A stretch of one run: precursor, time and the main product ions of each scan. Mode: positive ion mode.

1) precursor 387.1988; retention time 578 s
MZ         Intensity
=====================
111.0789   0.03
125.0938   0.04
156.1403   0.05
193.0938   0.04
283.1460   0.04
338.3467   0.04
339.3445   0.03
341.1925   0.20
342.8752   0.04
369.1993   0.04
385.2530   0.16
385.3257   0.03
387.2000   1.00

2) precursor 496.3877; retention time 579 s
MZ         Intensity
=====================
87.0425    0.03
98.9835    1.00
100.9867   0.05
117.0003   0.06
125.0987   0.03
138.0021   0.03
169.2029   0.04
187.0391   0.04
190.1241   0.03
203.1201   0.03
267.1715   0.24
429.3267   0.04
430.3917   0.04
435.3594   0.17
457.3473   0.12
477.4424   0.03
493.3033   0.03
494.5678   0.23

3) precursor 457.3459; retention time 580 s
MZ         Intensity
=====================
81.0295    0.03
81.0686    0.03
89.0606    0.04
90.0533    0.03
123.1189   0.03
171.0141   0.03
172.1141   0.02
223.1165   0.03
289.1498   0.03
354.3385   0.02
378.7184   0.02
411.2591   0.02
415.2201   0.03
447.8450   0.03
454.1941   0.03
455.3367   0.06
455.7705   0.03
457.3417   1.00

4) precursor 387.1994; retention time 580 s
MZ         Intensity
=====================
191.1767   0.08
221.1333   0.05
312.2047   0.05
339.3541   0.12
340.3483   0.05
341.1890   0.13
368.2868   0.05
385.2555   0.35
387.1980   1.00

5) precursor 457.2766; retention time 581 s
MZ         Intensity
=====================
98.9841    0.28
119.0886   0.26
133.1034   0.36
154.0035   0.22
192.9016   0.22
219.1521   0.27
270.3106   0.44
271.2886   0.34
274.0539   0.16
285.2359   0.22
289.1516   0.24
300.8029   0.28
396.3256   0.16
401.3153   0.26
454.2707   0.18
454.3448   0.40
455.2999   0.35
457.2732   1.00

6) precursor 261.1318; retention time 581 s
MZ         Intensity
=====================
87.0443    0.05
132.0461   0.06
139.1140   0.08
205.0771   0.05
208.0731   0.05
219.0936   0.16
234.0760   0.06
235.0930   0.10
245.0757   0.06
261.1323   1.00

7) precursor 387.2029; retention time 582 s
MZ         Intensity
=====================
177.0887   0.04
184.1468   0.04
272.2361   0.04
287.1271   0.04
321.3148   0.03
322.3134   0.03
341.1856   0.08
342.2098   0.05
385.2245   0.04
385.2542   0.15
385.2941   0.09
387.1999   1.00

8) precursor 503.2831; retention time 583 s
MZ         Intensity
=====================
88.8629    0.05
110.0838   0.06
111.1136   0.06
116.0775   0.05
169.0391   0.06
204.1203   0.06
212.2383   0.06
253.1373   0.07
256.2613   0.06
335.2106   0.06
341.2061   0.07
343.1796   0.06
358.2086   0.06
457.2777   0.11
485.3219   0.06
501.2766   0.07
501.3344   0.13
503.2851   1.00

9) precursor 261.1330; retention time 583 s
MZ         Intensity
=====================
132.0414   0.13
143.9982   0.05
180.0813   0.08
206.0847   0.08
235.0864   0.17
246.0531   0.10
259.1109   0.07
261.1312   1.00

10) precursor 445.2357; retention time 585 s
MZ         Intensity
=====================
90.0657    0.06
101.0845   0.07
117.0715   0.07
177.1062   0.06
178.0969   0.08
187.0368   0.05
243.2080   0.05
346.0028   0.06
347.0043   0.07
387.1894   0.04
399.2261   0.10
400.2525   0.08
402.4263   0.09
404.8951   0.06
420.7805   0.06
443.2862   0.24
443.3334   0.21
445.2396   1.00

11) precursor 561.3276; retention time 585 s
MZ         Intensity
=====================
98.9835    0.06
108.0880   0.05
124.0885   0.66
125.0913   0.10
126.0696   0.06
144.0759   0.05
167.0425   0.05
175.1360   0.04
204.0839   0.04
282.2800   0.12
284.2619   0.04
516.3346   0.06
558.5271   0.11
558.8771   0.05
559.3786   0.95
559.4788   0.08
559.5177   0.09
561.3235   1.00

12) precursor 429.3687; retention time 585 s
MZ         Intensity
=====================
123.1116   0.09
135.1145   0.08
163.1049   0.07
165.0881   0.53
166.0947   0.21
167.0675   0.09
173.0955   0.16
191.0670   0.10
191.1087   0.09
192.1113   0.08
193.0774   0.08
200.1181   0.08
261.0741   0.07
303.2292   0.07
311.2967   0.09
395.3253   0.08
412.4001   0.12
427.3019   1.00

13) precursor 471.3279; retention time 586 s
MZ         Intensity
=====================
93.0681    0.05
98.9833    0.07
121.0136   0.06
187.0421   0.05
217.0990   0.04
227.1899   0.05
230.0044   0.04
233.2376   0.07
252.0499   0.05
305.1093   0.07
364.9385   0.07
400.2733   0.06
413.3549   0.07
424.3534   0.05
425.2718   0.04
468.3834   0.05
469.3235   0.09
471.3293   1.00

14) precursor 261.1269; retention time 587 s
MZ         Intensity
=====================
104.0272   0.05
123.0808   0.04
143.0849   0.08
163.0839   0.05
179.0699   0.04
193.0494   0.06
206.0790   0.04
219.0966   0.05
219.1821   0.04
231.8951   0.05
233.0658   0.09
235.0848   0.04
261.1300   1.00

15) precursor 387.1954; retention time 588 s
MZ         Intensity
=====================
89.0595    0.29
109.0961   0.48
341.0716   0.16
341.1969   0.92
370.1099   0.16
385.2560   1.00
385.2901   0.78
385.3850   0.24

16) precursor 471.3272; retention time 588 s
MZ         Intensity
=====================
77.0062    0.08
111.0444   0.07
137.0934   0.07
159.0888   0.12
161.0679   0.08
176.9541   0.06
202.1006   0.05
211.1078   0.11
336.9943   0.05
391.2637   0.06
397.2862   0.13
403.9586   0.06
433.2132   0.07
461.7658   0.09
468.5165   0.07
469.1854   0.06
469.3414   0.10
471.3273   1.00

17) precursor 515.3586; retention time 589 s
MZ         Intensity
=====================
84.0438    0.03
117.0898   0.04
176.9639   0.05
186.1277   0.04
229.0144   0.06
256.2481   0.06
257.2638   0.04
261.2638   0.04
419.2369   0.04
427.2526   0.04
441.3750   0.04
470.3204   0.04
471.2734   0.04
494.4244   0.04
512.4092   0.10
512.9600   0.04
513.3340   0.04
515.3510   1.00

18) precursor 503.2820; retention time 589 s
MZ         Intensity
=====================
109.1003   0.06
174.0185   0.06
224.2374   0.08
225.1099   0.06
234.2334   0.08
254.1433   0.06
297.1634   0.07
357.1795   0.06
399.2359   0.06
419.3643   0.11
434.2240   0.06
457.2881   0.07
500.3354   0.06
500.7679   0.06
501.3353   0.19
501.3882   0.09
501.4904   0.08
503.2844   1.00

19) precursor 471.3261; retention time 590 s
MZ         Intensity
=====================
95.0144    0.03
98.9796    0.04
137.0058   0.03
153.1626   0.05
159.1138   0.03
169.1418   0.03
172.1751   0.04
175.1438   0.05
331.2437   0.04
425.3142   0.03
452.2941   0.04
453.3481   0.05
468.3560   0.03
468.3954   0.05
468.5504   0.03
469.2746   0.03
469.3617   0.03
471.3295   1.00

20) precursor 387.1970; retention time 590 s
MZ         Intensity
=====================
97.0298    0.07
107.0853   0.08
155.1440   0.07
219.1246   0.06
225.0420   0.10
271.1123   0.08
283.1295   0.07
283.1939   0.06
288.1368   0.06
295.1779   0.06
341.1990   0.06
362.9134   0.07
368.2772   0.06
369.0353   0.08
371.2287   0.07
385.2483   0.28
385.2992   0.16
387.1968   1.00

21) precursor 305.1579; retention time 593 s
MZ         Intensity
=====================
85.0988    0.07
147.1151   0.06
159.0709   0.04
180.0738   0.07
192.1411   0.05
266.2780   0.08
275.1183   0.06
303.1442   0.27
305.1570   1.00

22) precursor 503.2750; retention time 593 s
MZ         Intensity
=====================
121.0775   0.42
135.0890   0.57
168.0721   0.42
177.0697   0.64
206.2012   0.42
262.1761   0.43
277.8075   0.43
305.3032   0.36
337.1698   0.42
457.2695   1.00
465.1577   0.45
477.4091   0.53
499.3722   0.49
500.3670   0.72
501.0811   0.74
501.2086   0.38
501.2953   0.68
501.5165   0.36

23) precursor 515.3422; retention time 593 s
MZ         Intensity
=====================
98.9879    0.89
171.1121   0.60
176.9639   0.66
238.2556   0.60
256.2589   0.60
283.2619   0.69
324.3233   0.74
337.1398   0.77
359.2035   0.80
379.8886   0.66
395.2362   0.63
424.3673   0.80
467.3489   0.63
501.3967   0.60
503.6910   0.80
512.5031   1.00
513.1633   0.71
513.3723   0.63

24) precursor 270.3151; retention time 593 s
MZ         Intensity
=====================
85.0980    1.00
191.1749   0.32
230.1397   0.39
231.1240   0.51
260.7587   0.33
268.2733   0.67

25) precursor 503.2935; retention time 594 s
MZ         Intensity
=====================
129.0676   0.24
174.0115   0.24
236.1189   0.19
249.2426   0.12
351.1340   0.13
361.1794   0.13
365.2752   0.24
412.2588   0.14
428.2376   0.11
454.4410   0.15
457.2195   0.16
457.2712   0.56
459.3426   0.14
478.4139   0.13
484.3556   0.12
501.3004   0.11
501.3368   1.00
501.3853   0.14

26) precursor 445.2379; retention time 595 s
MZ         Intensity
=====================
107.9635   0.04
135.1101   0.06
137.0954   0.04
149.0253   0.06
150.0934   0.07
155.1012   0.04
188.1175   0.04
245.2180   0.04
276.1907   0.05
319.7917   0.09
341.1928   0.06
343.9954   0.04
354.2215   0.04
400.8691   0.08
443.2755   0.10
443.3123   0.37
443.4476   0.04
445.2392   1.00

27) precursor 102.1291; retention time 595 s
MZ         Intensity
=====================
100.9873   0.05
101.0702   0.12
102.0703   0.06
102.0926   0.09
102.1281   1.00

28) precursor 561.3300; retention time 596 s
MZ         Intensity
=====================
89.0569    0.07
98.9845    0.04
124.0867   0.62
125.0860   0.11
147.1141   0.06
151.1126   0.05
157.0622   0.05
226.1196   0.05
256.2216   0.07
282.2870   0.14
310.3156   0.11
457.2938   0.05
558.3035   0.05
558.3874   0.13
558.4435   0.06
559.3830   0.96
559.5275   0.10
561.3246   1.00

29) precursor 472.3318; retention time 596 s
MZ         Intensity
=====================
98.9835    0.83
116.9934   0.17
121.0169   0.17
171.0105   0.11
223.1242   0.27
231.1739   0.10
249.1812   0.12
339.0141   0.12
385.2054   0.18
409.4142   0.14
425.3096   0.12
435.3790   0.15
469.3349   0.14
470.3190   0.21
472.3312   1.00

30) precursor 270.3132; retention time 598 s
MZ         Intensity
=====================
117.0677   0.07
119.0845   0.07
127.1472   0.05
214.1754   0.11
230.1058   0.07
270.3169   1.00

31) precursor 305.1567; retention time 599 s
MZ         Intensity
=====================
113.0557   0.10
303.1031   0.04
303.1410   0.17
305.1578   1.00

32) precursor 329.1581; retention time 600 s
MZ         Intensity
=====================
89.0609    0.06
111.0397   0.04
137.0946   0.03
175.0982   0.09
263.8941   0.03
268.2591   0.04
283.1588   0.09
293.2148   0.06
310.3184   0.08
327.1517   0.03
327.1757   0.09
327.2054   0.09
327.3784   0.14
329.1535   1.00

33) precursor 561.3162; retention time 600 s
MZ         Intensity
=====================
87.0444    0.13
124.0850   0.42
125.0834   0.13
133.0870   0.09
221.0732   0.07
243.1214   0.08
264.2625   0.14
282.2819   0.07
310.3144   0.17
325.2689   0.08
354.2821   0.10
515.3206   0.13
516.3536   0.08
557.4908   0.10
559.0249   0.08
559.2920   0.07
559.3857   1.00
559.5034   0.20

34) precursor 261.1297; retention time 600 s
MZ         Intensity
=====================
163.0595   0.08
188.0705   0.04
203.0960   0.03
217.0769   0.04
233.0667   0.04
234.0720   0.05
235.0850   0.05
261.1323   1.00

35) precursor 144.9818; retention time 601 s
MZ         Intensity
=====================
118.0662   0.05
121.9667   1.00
122.9728   0.05
131.9613   0.12
144.9833   0.33

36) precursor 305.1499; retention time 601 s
MZ         Intensity
=====================
114.0583   0.33
143.0104   0.35
166.0588   0.37
258.2795   0.35
302.7612   0.27
303.1448   1.00
303.1792   0.27
303.2589   0.29
303.2927   0.46

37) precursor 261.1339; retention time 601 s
MZ         Intensity
=====================
111.0768   0.06
128.0616   0.05
217.0179   0.05
218.0769   0.04
219.0921   0.05
234.0724   0.05
261.1320   1.00

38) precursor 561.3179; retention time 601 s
MZ         Intensity
=====================
99.1169    0.04
111.1169   0.05
124.0872   0.21
220.1974   0.04
282.2826   0.05
299.3106   0.05
306.2590   0.06
310.3112   0.07
313.3172   0.05
455.0589   0.05
473.2584   0.05
516.3283   0.08
529.2980   0.05
558.4818   0.09
559.3856   1.00
559.4777   0.09
559.5210   0.20
559.5650   0.05

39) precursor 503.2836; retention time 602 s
MZ         Intensity
=====================
130.9815   0.05
157.0103   0.05
169.0793   0.05
194.9972   0.05
201.0394   0.05
239.1084   0.05
284.2871   0.05
399.2339   0.06
434.0967   0.05
457.2713   0.06
459.3360   0.05
478.4104   0.05
484.4024   0.05
485.3192   0.05
500.3997   0.05
501.3015   0.06
501.3826   0.06
503.2807   1.00

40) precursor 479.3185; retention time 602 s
MZ         Intensity
=====================
98.9839    1.00
100.1180   0.08
142.9471   0.08
145.0983   0.06
150.1368   0.08
177.1645   0.04
228.2284   0.05
268.1676   0.06
311.1356   0.27
377.2029   0.04
431.3474   0.06
432.3983   0.04
435.3632   0.14
436.3672   0.10
477.2723   0.05
477.3442   0.06
479.3218   0.73

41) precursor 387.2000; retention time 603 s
MZ         Intensity
=====================
123.1209   0.02
126.0262   0.02
191.1732   0.03
283.1521   0.05
299.1415   0.03
341.1786   0.03
341.2096   0.05
367.2395   0.02
368.3933   0.03
371.2092   0.03
385.2163   0.02
385.2640   0.13
385.3266   0.02
385.3924   0.03
387.1977   1.00

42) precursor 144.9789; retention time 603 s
MZ         Intensity
=====================
121.9663   1.00
131.9589   0.15
144.9829   0.15

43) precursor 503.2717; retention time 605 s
MZ         Intensity
=====================
111.1150   0.26
131.0883   0.34
183.1158   0.48
187.0159   0.31
220.2137   0.39
235.1123   0.38
247.9587   0.31
268.2614   0.38
399.2356   0.30
443.3471   0.44
457.2742   0.84
459.2978   0.39
460.3671   0.27
482.4428   0.29
501.3129   0.60
501.3446   1.00
501.3746   0.91
501.5217   0.31

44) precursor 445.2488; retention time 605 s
MZ         Intensity
=====================
93.0728    0.14
167.1793   0.12
177.1611   0.14
207.2081   0.14
291.2308   0.08
341.1652   0.07
342.1972   0.10
388.1645   0.10
399.1558   0.08
399.2327   0.19
400.1963   0.13
442.3803   0.13
443.1322   0.07
443.2648   0.17
443.3393   1.00

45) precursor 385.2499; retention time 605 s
MZ         Intensity
=====================
116.0705   0.10
142.1239   0.08
195.1718   0.12
244.0804   0.07
274.2729   0.12
338.3413   0.39
341.1825   0.20
383.2982   0.22
385.2540   1.00

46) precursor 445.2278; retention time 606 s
MZ         Intensity
=====================
83.0833    0.41
90.9781    0.36
118.0871   0.29
121.1029   0.33
163.1130   0.18
190.1726   0.23
227.1775   0.29
239.1583   0.39
249.1876   0.26
399.2404   0.80
402.9563   0.24
406.9903   0.22
426.3069   0.18
442.3144   0.22
443.1419   0.42
443.1978   0.32
443.3246   1.00

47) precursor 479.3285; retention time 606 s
MZ         Intensity
=====================
98.9832    0.37
124.9343   0.10
131.0851   0.04
227.2542   0.09
237.1046   0.07
242.2856   0.06
253.0508   0.05
255.2511   0.05
311.1301   0.05
353.2669   0.06
414.4129   0.06
435.3530   0.07
459.2709   0.05
476.2793   0.06
477.2627   0.06
477.4227   0.06
479.3264   1.00

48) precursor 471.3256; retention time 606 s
MZ         Intensity
=====================
137.1347   0.04
159.0917   0.05
218.0297   0.06
222.0406   0.04
264.1674   0.07
365.0920   0.04
395.1632   0.04
427.2177   0.03
468.2706   0.04
469.2080   0.03
469.3861   0.05
471.3274   1.00

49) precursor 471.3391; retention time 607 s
MZ         Intensity
=====================
91.0557    0.08
229.1383   0.09
240.2674   0.09
257.1840   0.07
307.0703   0.12
336.7939   0.09
413.0221   0.09
423.3028   0.06
468.2533   0.08
468.3025   0.06
468.4778   0.05
468.5344   0.06
469.2003   0.09
469.3115   0.05
469.3909   0.08
469.4439   0.08
469.5188   0.09
471.3321   1.00

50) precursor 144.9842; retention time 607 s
MZ         Intensity
=====================
121.9661   1.00
131.9617   0.17
144.9819   0.19

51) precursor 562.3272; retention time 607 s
MZ         Intensity
=====================
85.1001    0.07
128.0725   0.07
191.1031   0.06
281.2956   0.07
282.2757   0.07
299.1333   0.06
310.3120   0.16
400.2325   0.07
411.2680   0.07
477.4083   0.10
515.3152   0.14
543.5052   0.07
559.3797   1.00
559.5189   0.20
560.3837   0.54
560.4794   0.08
560.5209   0.16
562.3247   0.55

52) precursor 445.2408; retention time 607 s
MZ         Intensity
=====================
127.1497   0.07
158.1105   0.07
169.0911   0.06
199.0677   0.03
213.1654   0.05
225.0463   0.08
225.1678   0.05
249.1888   0.04
253.1419   0.06
358.8055   0.08
377.0188   0.04
399.2372   0.18
403.1974   0.04
442.4507   0.04
443.2977   0.23
443.3274   0.28
443.3649   0.05
445.2371   1.00

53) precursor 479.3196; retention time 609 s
MZ         Intensity
=====================
98.9853    0.31
116.9917   0.07
124.9356   0.05
167.0682   0.05
235.1450   0.07
256.2083   0.06
268.1802   0.08
277.2637   0.05
325.2595   0.05
393.2328   0.08
417.1687   0.04
436.3670   0.06
436.9830   0.04
460.4878   0.07
460.7677   0.07
472.8817   0.04
476.4718   0.04
479.3261   1.00

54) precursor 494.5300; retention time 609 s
MZ         Intensity
=====================
87.0439    0.08
98.9835    0.39
99.0800    0.08
155.0110   0.08
187.0291   0.09
267.1750   0.08
336.7985   0.11
383.8302   0.11
435.2419   0.06
435.3652   0.09
447.2122   0.07
453.3228   0.09
454.3515   0.10
460.3326   0.07
476.9674   0.06
492.4959   0.08
492.9758   0.09
494.5320   1.00

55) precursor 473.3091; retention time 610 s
MZ         Intensity
=====================
98.9843    0.24
160.0389   0.05
307.1078   0.04
315.2301   0.04
332.1869   0.04
435.2617   0.06
435.3566   0.05
453.2976   0.04
470.2922   0.04
470.4618   0.06
471.2566   0.04
471.3321   1.00
473.3073   0.29

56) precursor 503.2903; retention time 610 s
MZ         Intensity
=====================
87.0650    0.10
95.0825    0.08
117.0931   0.08
138.0716   0.09
149.0446   0.07
168.0830   0.08
191.1067   0.08
299.0627   0.06
311.2946   0.08
319.3097   0.06
399.2367   0.06
457.2774   0.08
457.3264   0.07
499.9007   0.06
500.4913   0.05
501.3501   0.18
501.5324   0.06
503.2864   1.00

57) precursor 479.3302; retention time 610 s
MZ         Intensity
=====================
85.0941    0.06
98.9834    0.50
118.9981   0.09
124.9389   0.05
139.0724   0.07
141.9394   0.06
239.1514   0.06
265.1697   0.06
268.9973   0.06
285.1660   0.05
311.1412   0.09
353.2157   0.06
359.2190   0.05
435.3539   0.06
459.2834   0.08
475.0374   0.08
477.4240   0.06
479.3300   1.00

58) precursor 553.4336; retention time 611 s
MZ         Intensity
=====================
109.0962   0.08
119.0773   0.08
139.1094   0.09
149.1292   0.08
161.1336   0.10
185.1234   0.08
197.9918   0.08
249.1629   0.09
273.2445   0.08
275.0882   0.09
335.2794   0.08
472.3743   0.18
548.5997   0.09
550.6296   1.00
551.3106   0.10
551.3602   0.11
551.4329   0.09
551.6197   0.21

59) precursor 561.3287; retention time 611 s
MZ         Intensity
=====================
124.0856   0.16
149.1263   0.04
155.1086   0.03
191.0797   0.04
277.0106   0.03
309.3276   0.03
310.3032   0.05
351.3028   0.03
416.2301   0.03
473.2765   0.03
523.5748   0.03
536.8264   0.03
558.4184   0.03
558.4518   0.06
558.5160   0.07
559.3812   1.00
559.5228   0.12
561.3273   0.89

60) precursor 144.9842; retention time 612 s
MZ         Intensity
=====================
121.9258   0.06
121.9671   1.00
131.9632   0.25
144.9831   0.33

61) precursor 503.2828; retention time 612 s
MZ         Intensity
=====================
119.0882   0.04
121.0116   0.05
168.0662   0.08
266.2184   0.04
361.1498   0.04
387.2522   0.04
437.2006   0.10
449.2522   0.03
457.2410   0.04
457.2807   0.11
458.2947   0.10
473.4794   0.04
484.3975   0.03
501.2992   0.03
501.3354   0.10
501.3831   0.03
503.2839   1.00

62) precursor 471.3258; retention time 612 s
MZ         Intensity
=====================
111.0823   0.06
246.1510   0.03
278.6894   0.06
331.1884   0.04
338.1218   0.03
408.2380   0.06
425.3394   0.05
428.2595   0.04
468.3040   0.04
468.4815   0.06
471.3272   1.00

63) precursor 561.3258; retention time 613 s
MZ         Intensity
=====================
109.1005   0.05
124.0885   0.10
203.1788   0.05
230.0874   0.04
331.3153   0.04
455.3305   0.05
457.2677   0.04
495.0132   0.04
513.3201   0.05
513.3820   0.07
515.3059   0.10
516.3275   0.09
541.5658   0.05
559.3082   0.08
559.3795   0.97
559.5124   0.24
559.6155   0.05
561.3289   1.00

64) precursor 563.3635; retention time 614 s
MZ         Intensity
=====================
165.0978   0.06
282.2813   0.13
310.3064   0.09
327.3271   0.05
328.3254   0.06
420.3550   0.04
445.2607   0.05
457.2719   0.08
495.2752   0.04
515.3214   0.12
516.1888   0.04
559.3847   0.04
560.2993   0.05
560.3791   0.10
560.4461   0.06
561.3254   1.00
561.3990   0.13
563.3705   0.11

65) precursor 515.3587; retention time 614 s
MZ         Intensity
=====================
147.0342   0.08
195.0047   0.07
332.8264   0.06
378.2694   0.04
419.2341   0.05
432.2780   0.05
457.3344   0.05
458.3324   0.04
469.3203   0.11
512.3842   0.04
512.5167   0.04
513.2570   0.04
513.4044   0.14
515.3541   1.00

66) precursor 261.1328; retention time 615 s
MZ         Intensity
=====================
132.0441   0.16
136.0954   0.06
183.1396   0.06
235.0809   0.07
244.1177   0.07
245.0666   0.05
259.2811   0.06
261.1302   1.00

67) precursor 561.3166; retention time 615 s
MZ         Intensity
=====================
124.0784   0.04
243.2829   0.05
251.2305   0.06
303.3095   0.04
304.2613   0.05
310.2938   0.06
310.3100   0.07
311.3121   0.06
320.2329   0.05
351.0596   0.05
457.2783   0.05
505.2832   0.05
515.3295   0.15
516.3246   0.04
559.3270   0.13
559.3818   0.93
559.5121   0.27
561.3228   1.00

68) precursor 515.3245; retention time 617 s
MZ         Intensity
=====================
89.0590    0.32
95.0830    0.29
129.0482   0.30
133.0879   0.43
254.2903   0.25
255.2305   0.20
283.2665   0.25
305.2991   0.32
355.1923   0.25
453.4432   0.21
512.4985   1.00
513.3354   0.29
513.3893   0.78
513.4426   0.18

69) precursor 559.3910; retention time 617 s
MZ         Intensity
=====================
87.0451    0.68
125.0855   0.49
153.1319   0.25
165.0935   0.27
171.1418   0.26
191.1111   0.25
228.1851   0.24
288.2258   0.28
355.0686   0.25
415.2404   0.63
457.2771   1.00
479.4803   0.25
490.0765   0.33
515.3123   0.68
516.3534   0.38
517.3315   0.25
541.3605   0.33
556.3655   0.26

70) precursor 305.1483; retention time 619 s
MZ         Intensity
=====================
91.0531    0.49
164.1426   0.36
168.1099   0.41
303.1420   1.00

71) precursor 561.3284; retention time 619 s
MZ         Intensity
=====================
124.0911   0.11
155.0830   0.05
155.1074   0.06
184.0726   0.05
243.1753   0.07
282.2827   0.13
395.1818   0.06
445.2540   0.07
457.2799   0.14
515.3205   0.16
544.3610   0.06
556.7588   0.06
558.4390   0.11
559.1743   0.06
559.3085   0.09
559.3771   1.00
559.5187   0.16
561.3214   0.91

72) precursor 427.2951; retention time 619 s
MZ         Intensity
=====================
172.1194   0.05
191.1090   0.08
382.1649   0.05
386.9834   0.07
393.2300   0.07
424.4889   0.08
425.1875   0.05
425.2827   0.07
425.4923   0.06
427.3014   1.00

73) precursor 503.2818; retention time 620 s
MZ         Intensity
=====================
217.1040   0.03
362.2392   0.04
399.2373   0.04
399.9146   0.04
400.2258   0.03
401.2783   0.03
437.2077   0.04
438.2448   0.03
457.2765   0.08
483.3470   0.03
500.4467   0.06
501.0360   0.03
501.3236   0.05
501.3564   0.07
501.3959   0.04
501.4323   0.05
501.5235   0.08
503.2841   1.00

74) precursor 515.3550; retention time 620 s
MZ         Intensity
=====================
101.0721   0.06
125.0563   0.05
190.9039   0.04
266.8076   0.04
282.2765   0.05
293.9954   0.04
399.8085   0.04
453.2195   0.04
469.3122   0.07
500.3765   0.03
511.5225   0.05
512.4988   0.03
513.3373   0.03
513.3834   0.03
515.3560   1.00

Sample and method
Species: Homo sapiens
Instrument: maXis
Study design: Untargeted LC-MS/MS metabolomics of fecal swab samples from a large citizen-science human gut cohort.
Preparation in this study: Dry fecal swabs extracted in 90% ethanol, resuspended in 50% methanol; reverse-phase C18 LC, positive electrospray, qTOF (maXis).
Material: feces
Extract: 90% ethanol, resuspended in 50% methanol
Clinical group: healthy
Dataset: AmericanGut3K dataset
Keywords: Fecal
